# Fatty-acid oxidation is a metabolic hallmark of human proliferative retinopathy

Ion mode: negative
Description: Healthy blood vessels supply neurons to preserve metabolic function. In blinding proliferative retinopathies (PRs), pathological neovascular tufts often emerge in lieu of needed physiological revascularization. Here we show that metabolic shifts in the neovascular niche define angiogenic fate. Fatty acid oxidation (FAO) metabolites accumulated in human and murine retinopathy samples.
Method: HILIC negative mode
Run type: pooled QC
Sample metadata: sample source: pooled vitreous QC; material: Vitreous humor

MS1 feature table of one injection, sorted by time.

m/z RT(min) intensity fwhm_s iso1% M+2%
172.968 9.41 1.5e5 8 - -
212.064 9.42 3.3e5 7 - -
142.020 9.42 3.2e5 7 - -
85.029 9.42 7.4e5 1 - -
401.078 9.43 1.1e6 6 22 -
205.035 9.43 1.1e6 4 9 -
172.951 9.43 3.0e5 2 - -
293.945 9.43 2.0e5 50 - -
111.005 9.45 2.6e5 2 - -
190.989 9.45 1.9e5 4 - -
89.024 9.45 1.5e6 7 - -
115.004 9.45 2.9e5 7 - -
103.040 9.46 1.4e5 2 - -
191.008 9.47 1.5e6 6 - -
191.002 9.47 6.3e5 5 - -
111.005 9.47 4.9e5 4 - -
174.993 9.47 3.4e5 76 - -
138.020 9.47 1.5e5 2 - -
130.999 9.48 7.2e5 3 - -
194.028 9.48 6.4e5 13 - -
288.988 9.49 8.5e5 11 - -
214.082 9.49 1.9e5 2 - -
191.005 9.49 9.7e5 3 - -
174.013 9.49 7.4e5 15 - -
201.026 9.50 1.0e6 423 - -
250.987 9.50 2.9e5 8 - -
186.974 9.51 2.6e5 1 - -
101.024 9.51 3.1e5 8 - -
169.000 9.51 5.0e5 12 - -
86.033 9.51 1.8e5 5 - -
89.024 9.52 1.4e6 14 - -
130.999 9.52 9.6e5 4 - -
294.994 9.52 6.7e5 13 - -
218.007 9.52 3.7e5 15 - -
156.001 9.52 2.5e5 2 - -
293.997 9.52 1.9e5 6 - -
220.996 9.52 1.8e5 7 - -
213.002 9.52 7.2e5 14 - -
405.029 9.53 1.9e5 4 - -
147.030 9.53 1.5e6 16 - -
88.012 9.54 3.3e5 11 - -
215.075 9.54 1.5e5 7 - -
154.999 9.54 7.7e5 14 - -
184.977 9.55 2.9e5 8 - -
537.343 9.55 1.5e5 2 - -
191.034 9.55 1.0e6 11 - -
273.010 9.55 6.7e5 11 - -
191.105 9.55 4.8e5 14 - -
157.123 9.55 3.2e5 8 - -
236.992 9.55 3.0e5 7 - -
202.988 9.56 3.2e5 13 - -
190.935 9.57 5.2e5 16 - -
234.922 9.57 2.1e5 1 - -
130.999 9.57 7.2e5 7 - -
156.998 9.57 1.7e5 3 - -
130.023 9.58 4.2e5 15 - -
191.037 9.59 6.3e5 12 - -
191.039 9.61 3.8e5 8 - -
214.080 9.61 1.8e5 3 - -
175.025 9.61 1.6e5 5 - -
111.005 9.63 4.2e5 8 - -
111.005 9.64 2.7e5 8 - -
156.001 9.64 2.3e5 42 - -
130.087 9.64 1.5e5 2 - -
512.331 9.66 2.6e5 51 - -
111.005 9.66 2.4e5 2 - -
111.013 9.66 3.0e5 4 - -
208.069 9.66 2.2e5 2 - -
203.023 9.66 1.7e5 5 - -
190.980 9.66 1.5e5 3 - -
191.061 9.67 1.5e5 2 - -
105.019 9.68 4.2e5 3 - -
156.944 9.68 3.3e5 2 - -
131.035 9.69 1.5e5 3 - -
108.996 9.69 4.0e5 10 - -
154.999 9.69 3.9e5 2 - -
111.014 9.70 2.0e5 3 - -
89.024 9.71 1.2e6 2 - -
172.950 9.72 3.4e5 3 - -
408.284 9.72 1.4e5 2 - -
103.004 9.72 1.5e5 54 - -
89.024 9.73 1.3e6 1 - -
212.064 9.73 3.2e5 4 - -
121.030 9.73 3.0e5 77 - -
165.019 9.73 2.3e5 50 - -
241.051 9.73 1.5e5 7 - -
212.085 9.74 2.0e5 12 - -
215.074 9.74 1.9e5 102 - -
105.019 9.75 6.6e5 5 - -
172.950 9.75 3.9e5 4 - -
195.051 9.75 1.7e5 62 - -
71.014 9.75 1.4e5 11 - -
194.906 9.75 6.8e5 122 - -
172.947 9.75 1.5e5 1 - -
212.084 9.76 1.6e5 4 - -
119.017 9.77 3.7e5 13 - -
95.980 9.77 5.0e5 18 - -
214.082 9.77 1.5e5 12 - -
172.952 9.78 3.3e5 3 - -
132.996 9.78 2.0e5 65 - -
155.947 9.78 8.3e5 8 - -
108.996 9.78 3.8e5 4 - -
175.025 9.79 1.9e5 15 - -
117.019 9.80 5.1e5 16 - -
87.009 9.80 3.8e5 2 - -
172.951 9.81 3.7e5 7 - -
186.974 9.83 1.4e6 55 - -
89.024 9.83 1.4e6 7 - -
176.047 9.83 1.1e6 97 - -
115.004 9.83 3.2e5 19 - -
246.940 9.83 2.5e5 53 - -
313.042 9.83 2.3e5 61 - -
212.085 9.83 2.1e5 12 - -
142.020 9.83 2.4e5 6 - -
135.030 9.83 2.3e5 50 - -
364.239 9.83 1.6e5 17 - -
108.996 9.84 3.9e5 7 - -
168.963 9.84 1.5e5 28 - -
129.019 9.85 4.5e5 3 - -
127.001 9.85 1.9e5 12 - -
87.009 9.85 2.5e5 8 - -
133.014 9.85 1.5e5 50 - -
96.976 9.87 2.7e5 50 - -
85.029 9.88 1.5e6 2 - -
89.024 9.89 1.0e6 1 - -
115.004 9.89 3.0e5 13 - -
212.065 9.90 2.2e5 9 - -
172.968 9.90 1.8e5 13 - -
209.066 9.91 2.2e5 70 - -
187.973 9.91 1.7e5 41 - -
172.964 9.91 4.2e5 14 - -
172.950 9.91 3.8e5 5 - -
537.344 9.91 1.5e5 51 - -
99.006 9.92 2.1e5 7 - -
127.001 9.92 1.9e5 53 - -
176.043 9.93 8.7e5 101 - -
214.082 9.95 1.5e5 7 - -
86.033 9.96 1.9e5 5 - -
212.085 9.97 2.1e5 8 - -
116.929 9.98 4.9e5 20 - -
89.024 9.99 1.3e6 12 - -
155.947 9.99 9.3e5 21 - -
172.950 9.99 4.3e5 9 - -
254.961 9.99 2.8e5 128 - -
95.980 9.99 5.2e5 10 - -
468.286 9.99 2.1e5 52 - -
172.951 10.00 4.2e5 6 - -
119.017 10.00 3.5e5 13 - -
177.040 10.00 6.4e5 84 - -
143.743 10.00 1.4e5 118 - -
108.996 10.02 4.0e5 6 - -
212.064 10.02 2.0e5 5 - -
272.883 10.02 1.8e5 103 - -
142.020 10.03 2.5e5 4 - -
116.929 10.04 4.6e5 8 - -
172.951 10.04 3.6e5 7 - -
494.302 10.04 1.8e5 52 - -
212.065 10.06 2.1e5 20 - -
243.368 10.08 1.6e5 7 - -
212.085 10.09 2.0e5 7 - -
212.067 10.09 1.6e5 4 - -
95.980 10.12 4.9e5 2 - -
108.996 10.12 3.8e5 35 - -
115.004 10.12 2.7e5 51 - -
212.086 10.12 2.0e5 6 - -
194.057 10.13 2.6e5 92 - -
105.019 10.13 6.1e5 10 - -
266.046 10.13 2.2e5 12 - -
253.021 10.14 1.4e6 100 4 -
142.020 10.16 2.3e5 11 - -
172.951 10.18 4.2e5 4 - -
172.968 10.20 2.0e5 23 - -
212.084 10.21 2.1e5 8 - -
222.367 10.23 1.7e5 6 - -
155.947 10.24 9.4e5 6 - -
172.951 10.24 4.3e5 7 - -
285.047 10.24 8.6e5 104 - -
208.069 10.24 2.7e5 55 - -
95.980 10.25 5.2e5 14 - -
196.994 10.25 3.8e5 79 - -
177.047 10.25 1.8e5 56 - -
156.991 10.26 1.5e5 18 - -
156.944 10.26 6.5e5 56 - -
172.950 10.26 3.7e5 7 - -
105.019 10.28 5.7e5 7 - -
119.017 10.28 3.5e5 23 - -
212.086 10.29 2.1e5 6 - -
155.947 10.33 9.2e5 5 - -
208.073 10.34 4.1e5 89 - -
172.951 10.36 4.0e5 11 - -
136.991 10.36 3.9e5 47 - -
89.024 10.37 1.1e6 3 - -
155.947 10.37 9.1e5 3 - -
194.053 10.37 2.3e5 72 - -
214.082 10.37 1.5e5 21 - -
116.929 10.39 4.5e5 16 - -
89.024 10.43 1.2e6 2 - -
172.951 10.43 4.8e5 7 - -
212.067 10.43 1.9e5 8 - -
172.951 10.44 4.1e5 8 - -
142.020 10.44 2.3e5 13 - -
212.065 10.44 2.0e5 42 - -
213.074 10.44 1.4e5 3 - -
136.991 10.45 3.3e5 2 - -
105.019 10.47 5.5e5 14 - -
119.017 10.47 3.4e5 5 - -
212.086 10.48 2.0e5 7 - -
213.074 10.53 1.5e5 2 - -
172.951 10.54 4.6e5 4 - -
136.991 10.55 3.5e5 6 - -
172.951 10.55 3.7e5 5 - -
89.024 10.57 1.1e6 2 - -
95.980 10.57 5.5e5 8 - -
236.992 10.57 2.6e5 173 19 -
212.085 10.57 2.0e5 4 - -
172.951 10.59 4.1e5 5 - -
328.047 10.60 7.4e5 7 - -
141.525 10.61 1.4e5 4 - -
291.021 10.63 2.1e5 150 - -
329.050 10.63 1.5e5 8 - -
212.086 10.64 1.9e5 3 - -
105.019 10.66 5.0e5 10 - -
173.009 10.67 7.3e5 44 - -
172.951 10.67 4.3e5 6 - -
212.083 10.67 1.7e5 1 - -
89.024 10.68 1.2e6 15 - -
95.980 10.69 5.4e5 9 - -
212.084 10.69 1.8e5 14 - -
172.951 10.70 3.6e5 4 - -
172.966 10.73 4.5e5 63 - -
212.086 10.73 2.0e5 12 - -
155.947 10.74 9.5e5 20 - -
172.952 10.74 4.8e5 3 - -
212.067 10.74 1.9e5 6 - -
172.950 10.74 4.5e5 9 - -
172.964 10.75 4.4e5 16 - -
136.991 10.79 3.8e5 9 - -
234.929 10.80 3.0e5 192 - -
155.947 10.80 8.9e5 4 - -
235.921 10.80 1.9e5 158 - -
172.968 10.81 2.8e5 24 - -
328.047 10.82 5.5e5 7 - -
105.019 10.82 4.3e5 14 - -
155.947 10.83 9.7e5 2 - -
212.067 10.83 1.5e5 4 - -
207.704 10.84 1.4e5 7 - -
76.970 10.85 1.6e6 1 - -
89.024 10.90 1.1e6 3 - -
175.954 10.90 2.6e5 184 - -
212.084 10.91 1.8e5 9 - -
89.024 10.94 1.0e6 4 5 -
172.950 10.94 4.0e5 11 - -
155.947 10.94 9.3e5 27 - -
156.944 10.94 6.0e5 158 - -
136.991 10.96 3.7e5 16 - -
95.980 10.96 5.3e5 20 - -
212.086 10.97 1.8e5 12 - -
89.024 10.99 1.1e6 4 - -
320.063 11.03 1.5e5 4 - -
116.929 11.03 3.5e5 3 - -
105.019 11.05 3.4e5 2 - -
172.951 11.06 4.2e5 10 - -
96.977 11.07 3.6e5 170 - -
184.381 11.09 1.4e5 2 48 -
172.951 11.09 3.9e5 6 - -
212.065 11.09 1.9e5 19 - -
116.929 11.10 3.8e5 40 - -
115.004 11.10 2.0e5 15 - -
172.951 11.11 5.0e5 6 - -
172.966 11.11 4.4e5 130 - -
212.086 11.11 1.8e5 30 - -
105.019 11.14 3.7e5 9 - -
95.980 11.16 5.4e5 9 - -
136.991 11.16 3.8e5 7 - -
174.962 11.17 9.3e5 215 - -
172.951 11.18 4.0e5 5 - -
89.024 11.19 1.0e6 3 - -
172.952 11.20 3.7e5 4 - -
214.969 11.25 2.5e5 197 - -
95.980 11.26 5.1e5 6 - -
121.030 11.26 1.9e5 21 - -
89.024 11.26 1.0e6 4 - -
115.004 11.26 1.8e5 60 - -
228.705 11.28 1.5e5 7 - -
172.950 11.28 4.3e5 10 - -
120.022 11.29 2.0e5 34 - -
155.947 11.30 8.9e5 5 - -
325.019 11.33 1.4e5 41 - -
89.024 11.33 1.1e6 6 - -
237.699 11.34 1.5e5 3 - -
95.980 11.37 4.6e5 2 - -
212.065 11.38 1.7e5 19 - -
76.970 11.39 1.6e6 1 - -
172.968 11.39 2.7e5 8 - -
76.970 11.40 1.6e6 2 - -
95.980 11.42 4.4e5 3 - -
172.952 11.43 4.4e5 3 - -
212.067 11.43 2.0e5 8 - -
155.947 11.45 9.0e5 18 - -
293.891 11.46 1.2e6 174 - -
136.991 11.46 3.8e5 12 - -
156.001 11.46 2.4e5 154 - -
172.950 11.46 4.3e5 11 - -
89.024 11.49 9.7e5 4 - -
172.951 11.51 4.2e5 5 - -
89.024 11.51 9.2e5 1 - -
273.053 11.52 1.5e5 3 - -
76.970 11.57 1.6e6 2 - -
336.899 11.57 3.8e5 135 - -
95.980 11.58 4.4e5 7 - -
76.970 11.61 1.5e6 4 - -
136.991 11.61 3.6e5 2 - -
172.951 11.62 4.0e5 11 - -
184.381 11.65 1.6e5 5 - -
89.024 11.65 1.1e6 18 - -
89.024 11.66 9.7e5 2 - -
76.970 11.67 1.4e6 1 - -
353.858 11.67 1.5e5 108 - -
76.970 11.69 1.3e6 3 - -
95.980 11.70 3.8e5 4 - -
172.951 11.71 3.4e5 4 - -
121.030 11.71 1.9e5 89 - -
212.086 11.72 1.5e5 12 - -
155.947 11.72 7.9e5 13 - -
172.968 11.73 3.3e5 9 - -
172.970 11.73 1.4e5 4 - -
286.912 11.77 2.5e5 187 - -
172.952 11.79 3.2e5 3 - -
172.950 11.80 3.9e5 6 - -
95.980 11.80 3.9e5 6 - -
76.970 11.86 1.4e6 3 - -
136.991 11.86 3.9e5 23 - -
89.024 11.87 1.1e6 5 - -
76.970 11.89 1.4e6 2 - -
212.086 11.90 1.4e5 7 - -
76.970 11.92 1.3e6 3 - -
89.024 11.92 1.1e6 11 - -
508.813 11.92 2.8e5 152 - -
172.950 11.92 3.7e5 7 - -
420.092 11.94 4.9e5 10 17 -
431.836 11.94 2.5e5 150 - -
187.548 11.94 2.1e5 6 - -
550.768 11.94 1.8e5 135 - -
155.947 11.94 7.4e5 10 - -
76.970 11.95 1.5e6 2 - -
187.046 11.95 7.2e5 10 - -
209.041 11.96 1.0e6 11 25 -
165.051 11.97 4.5e5 11 - -
76.970 12.01 1.3e6 1 - -
172.950 12.01 3.1e5 5 - -
212.085 12.02 1.5e5 8 - -
312.899 12.03 7.7e5 190 - -
120.022 12.03 2.0e5 18 - -
172.950 12.03 3.5e5 5 - -
76.970 12.04 1.5e6 2 - -
89.024 12.08 9.4e5 2 - -
76.970 12.11 1.6e6 2 - -
311.902 12.11 1.1e6 197 - -
119.017 12.11 2.4e5 102 - -
172.950 12.13 4.3e5 6 - -
120.022 12.13 1.9e5 5 - -
212.065 12.13 1.7e5 23 - -
89.024 12.16 9.2e5 2 - -
136.991 12.16 3.5e5 11 - -
250.361 12.16 1.4e5 3 - -
136.991 12.18 3.8e5 6 - -
76.970 12.19 1.5e6 2 - -
89.024 12.19 9.4e5 2 - -
430.836 12.20 7.9e5 128 - -
371.869 12.20 7.6e5 173 - -
172.950 12.21 4.0e5 16 - -
172.952 12.22 3.7e5 7 - -
212.066 12.22 1.4e5 3 - -
207.704 12.23 1.4e5 5 - -
76.970 12.23 1.4e6 2 - -
352.858 12.25 5.2e5 144 - -
76.970 12.27 1.3e6 2 - -
212.085 12.27 1.5e5 25 - -
172.952 12.29 3.5e5 2 - -
76.970 12.32 1.5e6 2 - -
294.889 12.32 8.3e5 151 - -
95.980 12.32 4.5e5 30 - -
432.833 12.32 1.9e5 106 - -
490.802 12.36 2.2e5 130 - -
172.951 12.38 3.5e5 12 - -
76.970 12.38 1.5e6 4 - -
136.991 12.39 3.8e5 9 - -
172.950 12.39 3.6e5 8 - -
116.929 12.39 3.5e5 90 - -
172.968 12.39 1.6e5 13 - -
95.980 12.39 4.3e5 3 - -
89.024 12.41 9.9e5 5 - -
420.092 12.41 4.6e5 16 18 -
89.025 12.42 9.1e5 2 - -
187.046 12.45 6.8e5 14 27 -
95.980 12.45 4.6e5 7 - -
136.991 12.45 3.5e5 6 - -
165.051 12.46 4.5e5 15 - -
209.543 12.46 2.7e5 12 - -
209.041 12.47 1.0e6 17 5 -
